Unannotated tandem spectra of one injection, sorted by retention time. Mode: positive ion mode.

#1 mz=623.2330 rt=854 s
short (0-10%) at m/z 614.931,587.096,563.486,562.600,549.425,538.196,507.537,488.678,339.341.
medium (10-40%) at m/z 605.425,604.513,511.280,337.309.
tall (40-100%) at m/z 567.249.

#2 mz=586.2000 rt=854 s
short (0-10%) at m/z 313.096.
medium (10-40%) at m/z 241.073,240.077,238.080.
tall (40-100%) at m/z 239.076,237.080.

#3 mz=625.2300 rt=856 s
medium (10-40%) at m/z 607.208,590.252,587.300,569.381,568.253,567.650,565.288,500.707,453.085,433.410,387.207,276.255.
tall (40-100%) at m/z 608.436,323.123.

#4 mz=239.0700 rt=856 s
short (0-10%) at m/z 151.073,113.027.
medium (10-40%) at m/z 222.986,211.870,203.163,161.182,138.932,137.117,89.109.
tall (40-100%) at m/z 221.226,211.015,181.096,133.023,73.074.

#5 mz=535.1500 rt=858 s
short (0-10%) at m/z 343.016,241.038,227.040,223.081,221.085,149.045.
medium (10-40%) at m/z 312.099,311.098,238.080,225.043,163.061.
tall (40-100%) at m/z 313.095,239.076,237.080.

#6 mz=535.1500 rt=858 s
short (0-10%) at m/z 311.993.
medium (10-40%) at m/z 312.987,311.034,237.995.
tall (40-100%) at m/z 238.983,236.983.

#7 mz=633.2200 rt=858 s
medium (10-40%) at m/z 614.470,597.564,575.089,503.410,501.543,461.424,411.169,363.233,311.177,306.953.
tall (40-100%) at m/z 615.535,573.248,563.070,475.074.

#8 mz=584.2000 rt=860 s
short (0-10%) at m/z 313.095,311.098.
medium (10-40%) at m/z 238.080.
tall (40-100%) at m/z 239.076,237.079.

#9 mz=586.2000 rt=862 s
short (0-10%) at m/z 313.095.
medium (10-40%) at m/z 241.072,240.078,238.080.
tall (40-100%) at m/z 239.076,237.079.

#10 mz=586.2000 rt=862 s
short (0-10%) at m/z 535.160,375.090,241.072,240.112.
medium (10-40%) at m/z 536.251,239.016,238.013,237.031.
tall (40-100%) at m/z 537.050.

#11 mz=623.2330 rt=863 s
medium (10-40%) at m/z 605.081,587.223,565.431,511.236,503.019,415.176,319.179,311.346,297.355,225.118,157.043.
tall (40-100%) at m/z 567.246,337.273,313.324.

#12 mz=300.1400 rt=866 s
short (0-10%) at m/z 290.847,190.003.
medium (10-40%) at m/z 267.141,265.230,264.094,258.844,240.092,226.211,206.240,205.110,168.051,99.048.
tall (40-100%) at m/z 283.244,282.284.

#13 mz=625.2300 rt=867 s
medium (10-40%) at m/z 607.449,566.419,564.460,563.292,550.445,540.623,368.290,338.324,337.284,224.924,213.130,199.079.
tall (40-100%) at m/z 314.269,313.202.

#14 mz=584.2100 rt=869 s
short (0-10%) at m/z 313.096,311.098.
medium (10-40%) at m/z 238.080.
tall (40-100%) at m/z 239.076,237.079.

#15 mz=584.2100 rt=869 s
short (0-10%) at m/z 237.990.
medium (10-40%) at m/z 239.013,237.005.
tall (40-100%) at m/z 534.961.

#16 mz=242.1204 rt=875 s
short (0-10%) at m/z 232.789,172.117,165.126,105.856.
medium (10-40%) at m/z 225.250,223.249,200.177,195.928,169.113,163.210,136.922,115.029.
tall (40-100%) at m/z 224.088,182.101.

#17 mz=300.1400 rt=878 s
short (0-10%) at m/z 281.077,265.211,259.259,225.994,198.128,168.137,137.037,127.014,100.117.
medium (10-40%) at m/z 283.969,200.135,186.159.
tall (40-100%) at m/z 283.257,282.204.

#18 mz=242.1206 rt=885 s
medium (10-40%) at m/z 212.111,206.204,200.919,200.202,198.113,196.211,184.054,183.096,170.162,163.952,113.065.
tall (40-100%) at m/z 225.230,224.168,182.068.

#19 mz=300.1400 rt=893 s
medium (10-40%) at m/z 268.229,258.202,254.157,241.171,234.202,226.279,212.114,205.162,168.057,155.926,135.046,98.010.
tall (40-100%) at m/z 283.221,282.317.

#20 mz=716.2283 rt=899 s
short (0-10%) at m/z 371.101,225.043,221.084.
medium (10-40%) at m/z 429.089,359.029,299.062,285.010,281.051,266.999,223.064,149.045.
tall (40-100%) at m/z 355.070,341.018,237.080.

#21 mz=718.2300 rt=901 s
medium (10-40%) at m/z 361.027,359.029,343.015,341.018,287.006,285.010,281.052,239.076,238.080,223.064.
tall (40-100%) at m/z 357.068,356.070,355.070,237.080.

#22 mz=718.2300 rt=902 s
short (0-10%) at m/z 667.897.
medium (10-40%) at m/z 653.064,447.044,446.151,445.080,373.096,371.126,357.061,355.058.
tall (40-100%) at m/z 683.128,669.037,431.044,430.080,429.007.

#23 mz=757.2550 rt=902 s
medium (10-40%) at m/z 395.153.
tall (40-100%) at m/z 739.721,739.023,722.244,699.330,698.508,697.503,695.531,693.893,615.372,598.602,483.242,470.391,277.173.

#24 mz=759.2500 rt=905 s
medium (10-40%) at m/z 750.787,740.670,715.503,698.790,671.713,669.690,626.287,521.217,504.098,503.007,265.273,184.177.
tall (40-100%) at m/z 741.524,699.908.

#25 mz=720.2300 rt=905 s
medium (10-40%) at m/z 670.441,466.289,465.277,449.074,448.105,447.084,429.981,373.035,357.037.
tall (40-100%) at m/z 685.013,671.098,432.975,432.017,431.082.

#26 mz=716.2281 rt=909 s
short (0-10%) at m/z 371.100,225.043,221.084.
medium (10-40%) at m/z 429.089,359.029,341.018,299.062,285.010,281.051,266.999,223.064,149.045.
tall (40-100%) at m/z 355.070,237.079.

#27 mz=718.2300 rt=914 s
medium (10-40%) at m/z 700.184,446.999,446.180,445.159,373.045,371.091,357.115,355.017,184.064.
tall (40-100%) at m/z 683.052,669.001,431.032,430.055,429.014.

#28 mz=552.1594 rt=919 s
short (0-10%) at m/z 344.977,326.966,221.084,147.066.
medium (10-40%) at m/z 503.107,359.028,341.018,149.045.
tall (40-100%) at m/z 415.037,299.062,281.051.

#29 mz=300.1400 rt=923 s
short (0-10%) at m/z 276.999,265.267,245.175,239.918,214.932,167.169,142.911.
medium (10-40%) at m/z 284.025,259.991,258.135,254.149,144.089.
tall (40-100%) at m/z 283.279,282.264.

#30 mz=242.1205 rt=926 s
short (0-10%) at m/z 185.177,181.193,98.082.
medium (10-40%) at m/z 223.057,211.257,206.040,183.176,169.160,164.175,152.955,127.116.
tall (40-100%) at m/z 225.201,224.246,182.120.

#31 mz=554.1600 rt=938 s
medium (10-40%) at m/z 505.106,416.037,415.037,361.025,343.015,300.062,282.052,147.066.
tall (40-100%) at m/z 417.035,301.059,299.062,283.048,281.051,149.045.

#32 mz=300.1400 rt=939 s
short (0-10%) at m/z 287.155,268.336,265.114,258.177,242.218.
medium (10-40%) at m/z 300.137,241.138,240.040,168.082,165.076,142.904,114.048.
tall (40-100%) at m/z 283.170,282.178.

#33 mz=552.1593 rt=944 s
short (0-10%) at m/z 359.029,344.977,326.966,237.079,167.055,163.060,147.066.
medium (10-40%) at m/z 503.107,341.017,221.084,149.045.
tall (40-100%) at m/z 415.037,299.062,281.051.

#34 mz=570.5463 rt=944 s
short (0-10%) at m/z 552.358,371.184,271.214,207.089,137.026,135.062,123.053.
medium (10-40%) at m/z 553.410,514.211,496.489,328.215,254.208,225.073.
tall (40-100%) at m/z 272.214.

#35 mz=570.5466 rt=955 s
short (0-10%) at m/z 271.054,207.103,149.022,123.056.
medium (10-40%) at m/z 496.499,328.238,254.192,134.934.
tall (40-100%) at m/z 272.201,225.106.

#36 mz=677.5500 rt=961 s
medium (10-40%) at m/z 659.537,186.021,185.017.
tall (40-100%) at m/z 184.014.

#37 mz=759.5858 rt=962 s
medium (10-40%) at m/z 740.532,697.603,650.505,639.298,619.873,502.334,280.984.
tall (40-100%) at m/z 742.436,741.621,701.401,700.482,699.590,618.538,570.491.

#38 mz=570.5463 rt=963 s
short (0-10%) at m/z 271.317,207.126,151.090,149.085,137.139,135.069,123.050,121.034.
medium (10-40%) at m/z 496.466,328.376,254.278.
tall (40-100%) at m/z 272.261,225.142.

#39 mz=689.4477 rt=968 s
medium (10-40%) at m/z 424.105.
tall (40-100%) at m/z 423.129.

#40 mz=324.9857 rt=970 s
medium (10-40%) at m/z 308.343,306.219,289.306,279.306,265.310,261.322,233.183,208.970,197.075,180.208,158.118,123.108,95.117.
tall (40-100%) at m/z 307.268.

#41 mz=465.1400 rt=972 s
short (0-10%) at m/z 326.959,184.073,151.146,147.065,142.873.
medium (10-40%) at m/z 361.027,360.030,342.019,151.042,149.045.
tall (40-100%) at m/z 432.088,362.026,344.015,343.015.

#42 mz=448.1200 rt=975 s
short (0-10%) at m/z 432.086,327.984,326.985,225.045,147.066.
medium (10-40%) at m/z 361.026,360.029,342.018,151.042,150.043,149.045.
tall (40-100%) at m/z 362.026,344.016,343.015.

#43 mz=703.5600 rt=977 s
short (0-10%) at m/z 684.534.
medium (10-40%) at m/z 685.489,186.010,184.990.
tall (40-100%) at m/z 184.007.

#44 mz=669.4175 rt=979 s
short (0-10%) at m/z 660.726,652.559,637.491,634.610,610.214,540.850,504.485,497.442,423.313,413.253.
medium (10-40%) at m/z 651.376,545.439,544.474.
tall (40-100%) at m/z 611.380.

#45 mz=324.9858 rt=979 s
short (0-10%) at m/z 316.701,307.906,251.171,225.202,205.259,167.152,135.171,111.073,109.085.
medium (10-40%) at m/z 267.272,252.272,237.030,195.184.
tall (40-100%) at m/z 307.191.

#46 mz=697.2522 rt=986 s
short (0-10%) at m/z 678.535,641.373,615.041,519.525,518.343,505.459,262.266.
medium (10-40%) at m/z 680.359,535.427,534.415.
tall (40-100%) at m/z 638.411,517.462,516.350.

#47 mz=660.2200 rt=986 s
short (0-10%) at m/z 313.095,165.057,163.061.
medium (10-40%) at m/z 241.072,240.077.
tall (40-100%) at m/z 239.076,238.080,237.080.

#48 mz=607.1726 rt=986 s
short (0-10%) at m/z 385.117,359.028,341.018,297.046,221.084,207.032.
medium (10-40%) at m/z 311.098,299.062,281.051,225.043,181.071,149.045.
tall (40-100%) at m/z 237.079,163.060.

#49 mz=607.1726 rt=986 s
short (0-10%) at m/z 429.113,355.065,281.045,207.022,180.998,148.971,133.020.
tall (40-100%) at m/z 385.068,311.106,237.037,163.004.

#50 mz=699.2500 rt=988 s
short (0-10%) at m/z 690.255,581.350.
medium (10-40%) at m/z 682.620,681.426,638.453,612.310,518.661,517.570,516.586,509.329,461.735,411.263.
tall (40-100%) at m/z 640.469,639.532.

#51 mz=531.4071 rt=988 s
short (0-10%) at m/z 111.062.
medium (10-40%) at m/z 513.316,291.149,273.184.
tall (40-100%) at m/z 345.203.

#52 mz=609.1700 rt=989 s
medium (10-40%) at m/z 313.095,311.098,299.062,283.048,281.052,239.076,238.080,225.043,181.071,165.057,164.060,149.045.
tall (40-100%) at m/z 237.079,163.060.

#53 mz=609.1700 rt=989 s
short (0-10%) at m/z 149.051,132.940.
medium (10-40%) at m/z 386.156,385.078,312.066,238.029,164.995,163.975.
tall (40-100%) at m/z 387.067,313.053,311.041,239.021,237.009,162.983.

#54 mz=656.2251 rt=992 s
medium (10-40%) at m/z 606.538,237.062.
tall (40-100%) at m/z 607.148.

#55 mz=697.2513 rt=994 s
short (0-10%) at m/z 679.696,639.336,535.512,518.662,517.460,262.323.
medium (10-40%) at m/z 534.435,516.490.
tall (40-100%) at m/z 638.439.

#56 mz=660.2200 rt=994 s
short (0-10%) at m/z 313.096,163.061.
medium (10-40%) at m/z 241.072,240.077.
tall (40-100%) at m/z 239.076,238.080,237.080.

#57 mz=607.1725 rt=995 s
short (0-10%) at m/z 359.029,341.018,297.046,241.038,221.084,207.032.
medium (10-40%) at m/z 311.098,299.062,281.051,225.043,181.071,149.045.
tall (40-100%) at m/z 237.079,163.060.

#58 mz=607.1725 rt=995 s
short (0-10%) at m/z 551.358,429.056,281.012,206.993,181.015,148.932,133.025.
tall (40-100%) at m/z 385.071,311.057,237.038,162.979.

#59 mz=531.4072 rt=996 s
short (0-10%) at m/z 111.057.
medium (10-40%) at m/z 513.316,291.170,273.171.
tall (40-100%) at m/z 345.187.

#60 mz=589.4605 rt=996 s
short (0-10%) at m/z 529.247,501.434,459.146,417.383,349.177,300.333,277.188.
medium (10-40%) at m/z 571.418.
tall (40-100%) at m/z 531.329.

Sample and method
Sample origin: Homo sapiens
MS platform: LTQ Velos ETD
Study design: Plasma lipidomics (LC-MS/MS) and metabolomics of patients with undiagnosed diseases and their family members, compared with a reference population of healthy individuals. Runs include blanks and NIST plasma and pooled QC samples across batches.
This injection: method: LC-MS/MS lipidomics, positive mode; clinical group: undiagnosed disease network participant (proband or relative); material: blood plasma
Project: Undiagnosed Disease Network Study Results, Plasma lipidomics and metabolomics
